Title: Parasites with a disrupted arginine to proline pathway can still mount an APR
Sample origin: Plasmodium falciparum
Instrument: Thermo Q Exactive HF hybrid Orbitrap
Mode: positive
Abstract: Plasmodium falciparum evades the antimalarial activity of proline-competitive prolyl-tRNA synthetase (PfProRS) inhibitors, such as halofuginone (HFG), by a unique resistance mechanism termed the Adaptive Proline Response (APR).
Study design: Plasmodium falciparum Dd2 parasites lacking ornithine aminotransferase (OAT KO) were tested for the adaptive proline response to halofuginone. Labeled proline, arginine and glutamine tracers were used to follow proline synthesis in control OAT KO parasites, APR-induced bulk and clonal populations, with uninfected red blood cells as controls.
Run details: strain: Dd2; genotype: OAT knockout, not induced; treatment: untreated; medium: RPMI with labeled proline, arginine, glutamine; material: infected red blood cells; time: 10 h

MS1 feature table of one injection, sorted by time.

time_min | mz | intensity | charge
9.39 | 100.076 | 3.0e6 | -
9.39 | 196.170 | 2.9e6 | -
9.39 | 167.013 | 2.5e6 | -
9.39 | 176.122 | 2.8e6 | -
9.39 | 123.056 | 8.1e5 | -
9.39 | 172.133 | 7.7e5 | -
9.39 | 320.213 | 6.5e5 | 1
9.40 | 158.027 | 2.0e6 | -
9.40 | 177.123 | 1.0e6 | -
9.40 | 102.128 | 8.2e5 | -
9.41 | 118.086 | 3.2e6 | -
9.41 | 74.096 | 3.0e6 | -
9.41 | 199.101 | 2.0e6 | -
9.42 | 143.997 | 5.5e5 | -
9.43 | 144.982 | 8.3e5 | -
9.43 | 133.097 | 3.4e6 | -
9.43 | 115.087 | 5.5e5 | -
9.44 | 157.079 | 5.6e5 | 1
9.44 | 226.951 | 4.5e5 | -
9.44 | 199.189 | 4.2e5 | -
9.44 | 142.026 | 1.1e6 | -
9.44 | 172.133 | 6.9e5 | -
9.45 | 100.076 | 2.8e6 | -
9.45 | 144.102 | 2.1e6 | -
9.45 | 141.000 | 6.3e5 | -
9.46 | 216.085 | 1.1e6 | -
9.46 | 71.062 | 8.7e5 | -
9.46 | 158.027 | 1.7e6 | -
9.47 | 155.079 | 1.5e6 | -
9.48 | 198.185 | 3.6e6 | -
9.48 | 156.077 | 2.3e6 | -
9.48 | 124.087 | 8.4e5 | -
9.48 | 219.050 | 5.6e5 | 1
9.48 | 71.062 | 1.5e6 | -
9.48 | 70.065 | 9.0e5 | -
9.48 | 134.094 | 5.3e5 | -
9.49 | 100.076 | 3.1e6 | 1
9.49 | 84.960 | 1.4e6 | -
9.49 | 72.081 | 6.7e5 | -
9.50 | 136.101 | 2.8e6 | 1
9.50 | 156.077 | 2.0e6 | -
9.50 | 89.107 | 6.2e5 | -
9.50 | 155.079 | 2.0e6 | 1
9.50 | 179.061 | 1.8e6 | 1
9.50 | 102.128 | 9.0e5 | -
9.50 | 144.982 | 8.0e5 | -
9.50 | 130.159 | 7.6e5 | -
9.50 | 177.061 | 5.9e5 | -
9.50 | 489.205 | 5.2e5 | 1
9.50 | 333.133 | 4.8e5 | 1
9.51 | 70.065 | 6.2e5 | -
9.51 | 219.050 | 4.7e5 | -
9.51 | 142.026 | 9.5e5 | -
9.52 | 196.170 | 2.9e6 | -
9.52 | 84.960 | 1.2e6 | -
9.52 | 158.027 | 1.8e6 | -
9.53 | 136.101 | 1.2e6 | -
9.53 | 123.056 | 4.8e5 | -
9.53 | 100.076 | 2.9e6 | -
9.53 | 198.185 | 3.7e6 | -
9.53 | 90.104 | 1.1e6 | -
9.55 | 84.081 | 1.6e6 | -
9.55 | 73.078 | 1.6e6 | 1
9.55 | 117.074 | 1.3e6 | -
9.56 | 134.101 | 1.0e6 | -
9.56 | 189.135 | 1.8e6 | 1
9.56 | 226.951 | 5.6e5 | -
9.56 | 347.148 | 4.9e5 | -
9.56 | 170.098 | 4.6e5 | -
9.57 | 115.087 | 2.2e6 | -
9.57 | 178.123 | 9.9e5 | -
9.57 | 125.986 | 3.4e6 | -
9.57 | 73.078 | 1.9e6 | -
9.57 | 90.104 | 1.8e6 | -
9.57 | 147.110 | 1.8e6 | -
9.57 | 117.074 | 1.5e6 | -
9.57 | 129.102 | 1.7e6 | 1
9.58 | 100.076 | 3.1e6 | -
9.58 | 178.123 | 1.1e6 | -
9.58 | 515.236 | 5.2e5 | 1
9.60 | 359.164 | 2.2e6 | -
9.60 | 331.147 | 5.8e5 | 1
9.60 | 157.080 | 2.4e6 | -
9.60 | 129.102 | 2.2e6 | 1
9.60 | 527.252 | 2.0e6 | 1
9.60 | 90.104 | 1.5e6 | -
9.60 | 231.065 | 9.5e5 | 1
9.60 | 185.069 | 6.3e5 | -
9.61 | 158.027 | 2.1e6 | -
9.61 | 131.090 | 1.8e6 | -
9.61 | 216.085 | 1.2e6 | -
9.61 | 141.000 | 6.3e5 | -
9.61 | 118.086 | 2.2e6 | -
9.62 | 117.087 | 3.6e6 | -
9.62 | 73.078 | 1.6e6 | -
9.62 | 187.225 | 1.3e6 | -
9.62 | 167.013 | 1.5e6 | -
9.62 | 309.165 | 9.5e5 | -
9.63 | 197.173 | 4.5e5 | -
9.63 | 118.065 | 5.1e5 | -
